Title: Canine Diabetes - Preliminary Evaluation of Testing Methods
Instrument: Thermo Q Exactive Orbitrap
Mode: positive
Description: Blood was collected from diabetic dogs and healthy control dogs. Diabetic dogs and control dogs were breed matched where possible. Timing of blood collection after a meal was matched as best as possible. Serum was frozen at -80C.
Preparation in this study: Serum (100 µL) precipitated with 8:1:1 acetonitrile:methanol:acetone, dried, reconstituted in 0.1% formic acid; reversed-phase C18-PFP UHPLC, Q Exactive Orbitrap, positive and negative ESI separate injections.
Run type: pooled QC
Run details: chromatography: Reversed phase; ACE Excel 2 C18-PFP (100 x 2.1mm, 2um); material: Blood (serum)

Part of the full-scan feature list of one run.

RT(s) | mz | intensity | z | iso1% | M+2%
606 | 90.5067 | 3.9e5 | - | - | -
606 | 79.0178 | 1.8e5 | - | - | -
607 | 89.0081 | 1.3e5 | - | - | -
607 | 82.5371 | 3.3e5 | - | - | -
607 | 225.1113 | 1.0e5 | - | - | -
608 | 162.0757 | 2.2e5 | - | - | -
608 | 73.5316 | 1.5e5 | - | - | -
608 | 77.9985 | 1.2e5 | - | - | -
609 | 88.5089 | 1.1e5 | - | - | -
609 | 89.0087 | 9.9e4 | - | - | -
609 | 90.5067 | 4.5e5 | - | - | -
609 | 103.0365 | 2.5e5 | - | - | -
609 | 83.5168 | 2.1e5 | - | - | -
609 | 95.0438 | 2.8e5 | - | - | -
609 | 183.1375 | 9.9e4 | - | - | -
610 | 213.1456 | 5.4e5 | 1 | 10 | -
610 | 191.1636 | 3.6e5 | 1 | 13 | -
610 | 102.0608 | 3.2e5 | - | - | -
610 | 99.0138 | 2.5e5 | - | - | -
610 | 141.1272 | 1.1e5 | - | - | -
610 | 82.0221 | 6.0e5 | - | - | -
610 | 79.0178 | 2.2e5 | - | - | -
610 | 143.1064 | 1.6e5 | - | - | -
611 | 90.5067 | 4.8e5 | - | - | -
612 | 102.0067 | 3.0e5 | - | - | -
612 | 95.0438 | 2.9e5 | - | - | -
612 | 77.9985 | 1.3e5 | - | - | -
612 | 79.0177 | 2.5e5 | - | - | -
612 | 82.5371 | 3.4e5 | - | - | -
612 | 83.5168 | 2.1e5 | - | - | -
612 | 99.0138 | 1.9e5 | - | - | -
612 | 90.0085 | 1.1e5 | - | - | -
612 | 73.5316 | 1.3e5 | - | - | -
612 | 88.5089 | 9.9e4 | - | - | -
612 | 70.0125 | 7.8e5 | - | - | -
613 | 90.5067 | 4.5e5 | - | - | -
613 | 89.0081 | 1.2e5 | - | - | -
613 | 79.0178 | 1.9e5 | - | - | -
613 | 82.0220 | 6.1e5 | - | - | -
613 | 73.5316 | 1.5e5 | - | - | -
613 | 82.5370 | 3.2e5 | - | - | -
614 | 349.2575 | 1.8e5 | 1 | 18 | -
614 | 89.0080 | 1.5e5 | - | - | -
614 | 214.6188 | 1.1e5 | - | - | -
614 | 82.5371 | 3.2e5 | - | - | -
614 | 73.5316 | 1.4e5 | - | - | -
614 | 77.9985 | 1.3e5 | - | - | -
615 | 82.0220 | 6.0e5 | - | - | -
615 | 83.5168 | 2.2e5 | - | - | -
615 | 99.0138 | 2.1e5 | - | - | -
615 | 90.5067 | 4.8e5 | - | - | -
615 | 95.0438 | 2.7e5 | - | - | -
616 | 82.0190 | 1.2e5 | - | - | -
616 | 103.0313 | 4.9e5 | - | - | -
616 | 102.0610 | 3.6e5 | - | - | -
616 | 82.5370 | 3.0e5 | - | - | -
616 | 88.0756 | 2.6e5 | - | - | -
616 | 89.0080 | 1.2e5 | - | - | -
616 | 88.5089 | 9.8e4 | - | - | -
616 | 84.0637 | 3.0e5 | - | - | -
616 | 79.0178 | 1.8e5 | - | - | -
617 | 94.5456 | 2.5e5 | - | - | -
617 | 90.5067 | 4.7e5 | - | - | -
617 | 82.0220 | 5.5e5 | - | - | -
617 | 95.0437 | 3.2e5 | - | - | -
617 | 83.5168 | 2.1e5 | - | - | -
617 | 89.0080 | 1.3e5 | - | - | -
618 | 221.0913 | 1.0e5 | - | - | -
618 | 82.5371 | 3.3e5 | - | - | -
618 | 73.5316 | 1.6e5 | - | - | -
619 | 102.0065 | 3.3e5 | - | - | -
619 | 90.5067 | 5.1e5 | - | - | -
619 | 79.0178 | 2.0e5 | - | - | -
619 | 91.5237 | 1.2e5 | - | - | -
620 | 500.3782 | 2.4e5 | 1 | 30 | -
620 | 73.5316 | 1.4e5 | - | - | -
620 | 102.1411 | 1.0e5 | - | - | -
620 | 227.1272 | 1.1e5 | - | - | -
620 | 101.9252 | 9.8e4 | - | - | -
621 | 79.0177 | 2.2e5 | - | - | -
621 | 171.1376 | 1.2e5 | - | - | -
621 | 90.5067 | 4.9e5 | - | - | -
621 | 89.0080 | 1.8e5 | - | - | -
621 | 79.0178 | 2.2e5 | - | - | -
622 | 83.5168 | 2.3e5 | - | - | -
622 | 82.5370 | 3.4e5 | - | - | -
622 | 89.0080 | 1.5e5 | - | - | -
622 | 73.5316 | 1.3e5 | - | - | -
623 | 83.5168 | 2.1e5 | - | - | -
623 | 291.2158 | 2.5e5 | 1 | 20 | -
623 | 387.2730 | 2.2e5 | 1 | 24 | -
623 | 427.2656 | 1.7e5 | - | - | -
623 | 90.5067 | 5.0e5 | - | - | -
623 | 99.0138 | 2.6e5 | - | - | -
623 | 91.5044 | 2.1e5 | - | - | -
624 | 79.0178 | 1.9e5 | - | - | -
624 | 308.2421 | 1.5e5 | 1 | 22 | -
624 | 313.1975 | 2.0e5 | - | - | -
624 | 82.0221 | 6.0e5 | - | - | -
624 | 95.0438 | 2.8e5 | - | - | -
624 | 89.0081 | 1.6e5 | - | - | -
624 | 77.9985 | 1.3e5 | - | - | -
624 | 83.5168 | 2.0e5 | - | - | -
624 | 73.5316 | 1.7e5 | - | - | -
625 | 99.0138 | 2.1e5 | - | - | -
625 | 83.5168 | 2.4e5 | - | - | -
626 | 73.5316 | 1.6e5 | - | - | -
626 | 217.1429 | 1.0e5 | - | - | -
626 | 169.0748 | 1.4e5 | - | - | -
626 | 82.5371 | 3.3e5 | - | - | -
626 | 199.1322 | 1.0e5 | - | - | -
627 | 82.0221 | 6.9e5 | - | - | -
627 | 95.0438 | 3.3e5 | - | - | -
627 | 109.0416 | 2.5e5 | - | - | -
628 | 242.6320 | 4.0e5 | 2 | 29 | -
628 | 222.1188 | 1.4e5 | 2 | 32 | -
628 | 405.2836 | 6.3e5 | 1 | 22 | 5
628 | 73.5316 | 1.4e5 | - | - | -
628 | 89.0080 | 1.3e5 | - | - | -
628 | 82.5371 | 3.1e5 | - | - | -
628 | 387.2729 | 2.6e5 | - | - | -
628 | 422.3102 | 1.7e5 | 1 | 27 | -
628 | 102.1410 | 9.9e4 | - | - | -
629 | 82.5371 | 3.1e5 | - | - | -
630 | 155.1063 | 2.7e5 | - | - | -
630 | 91.5044 | 2.2e5 | - | - | -
630 | 79.0178 | 1.9e5 | - | - | -
630 | 73.5316 | 1.6e5 | - | - | -
630 | 77.9985 | 1.0e5 | - | - | -
630 | 82.0221 | 6.6e5 | - | - | -
630 | 90.5067 | 6.0e5 | - | - | -
630 | 82.5371 | 3.4e5 | - | - | -
630 | 102.0065 | 3.1e5 | - | - | -
632 | 90.5067 | 5.7e5 | - | - | -
632 | 95.0438 | 2.7e5 | - | - | -
632 | 89.0081 | 1.8e5 | - | - | -
632 | 91.5044 | 2.1e5 | - | - | -
632 | 83.5168 | 2.1e5 | - | - | -
633 | 73.5316 | 1.2e5 | - | - | -
633 | 182.5985 | 1.1e5 | - | - | -
633 | 226.1795 | 5.8e5 | 1 | 13 | -
633 | 266.1719 | 3.4e5 | 1 | 13 | -
633 | 82.5371 | 3.0e5 | - | - | -
634 | 82.0220 | 5.5e5 | - | - | -
634 | 95.0438 | 2.8e5 | - | - | -
634 | 82.5371 | 2.7e5 | - | - | -
634 | 102.1414 | 1.2e5 | - | - | -
634 | 88.5089 | 9.6e4 | - | - | -
634 | 90.5067 | 5.5e5 | - | - | -
635 | 387.2730 | 4.3e5 | - | - | -
635 | 82.5371 | 2.7e5 | - | - | -
635 | 83.5168 | 2.0e5 | - | - | -
635 | 422.3103 | 2.7e5 | 1 | 22 | -
635 | 222.1188 | 1.6e5 | 2 | 27 | -
635 | 405.2836 | 3.9e5 | 1 | 24 | -
635 | 242.6321 | 3.3e5 | 2 | 32 | -
635 | 90.5067 | 5.4e5 | - | - | -
635 | 388.2766 | 1.2e5 | - | - | -
635 | 235.1298 | 9.6e4 | - | - | -
636 | 84.0637 | 3.0e5 | - | - | -
636 | 95.0438 | 2.5e5 | - | - | -
636 | 91.5044 | 2.3e5 | - | - | -
636 | 97.5144 | 2.2e5 | - | - | -
637 | 90.5067 | 5.9e5 | - | - | -
637 | 73.5316 | 1.5e5 | - | - | -
637 | 102.0065 | 3.1e5 | - | - | -
637 | 83.5168 | 1.9e5 | - | - | -
637 | 209.1531 | 1.8e5 | 1 | 17 | -
637 | 89.0081 | 1.7e5 | - | - | -
638 | 82.0221 | 6.0e5 | - | - | -
638 | 90.5067 | 5.8e5 | - | - | -
638 | 83.5169 | 2.0e5 | - | - | -
638 | 95.0438 | 2.8e5 | - | - | -
638 | 155.1427 | 1.7e5 | - | - | -
638 | 73.5316 | 1.6e5 | - | - | -
639 | 79.0178 | 1.9e5 | - | - | -
640 | 92.5223 | 3.5e5 | - | - | -
640 | 102.0610 | 3.1e5 | - | - | -
640 | 82.5371 | 3.1e5 | - | - | -
640 | 95.0438 | 2.8e5 | - | - | -
640 | 102.1413 | 1.4e5 | - | - | -
640 | 90.5068 | 5.5e5 | - | - | -
640 | 101.9250 | 1.1e5 | - | - | -
640 | 237.0864 | 3.6e5 | 1 | 15 | -
640 | 214.1795 | 1.7e5 | - | - | -
640 | 101.9276 | 9.9e4 | - | - | -
641 | 83.5168 | 1.8e5 | - | - | -
641 | 236.1615 | 2.2e5 | 1 | 15 | -
641 | 82.0191 | 1.2e5 | - | - | -
641 | 82.5371 | 2.9e5 | - | - | -
642 | 82.0221 | 5.8e5 | - | - | -
642 | 210.1847 | 4.0e5 | 1 | 15 | -
642 | 90.5067 | 5.9e5 | - | - | -
642 | 99.0137 | 1.7e5 | - | - | -
642 | 73.5316 | 1.4e5 | - | - | -
642 | 77.9985 | 1.2e5 | - | - | -
643 | 558.4203 | 2.6e5 | - | - | -
643 | 83.5168 | 2.2e5 | - | - | -
643 | 82.0220 | 5.7e5 | - | - | -
643 | 82.5370 | 2.9e5 | - | - | -
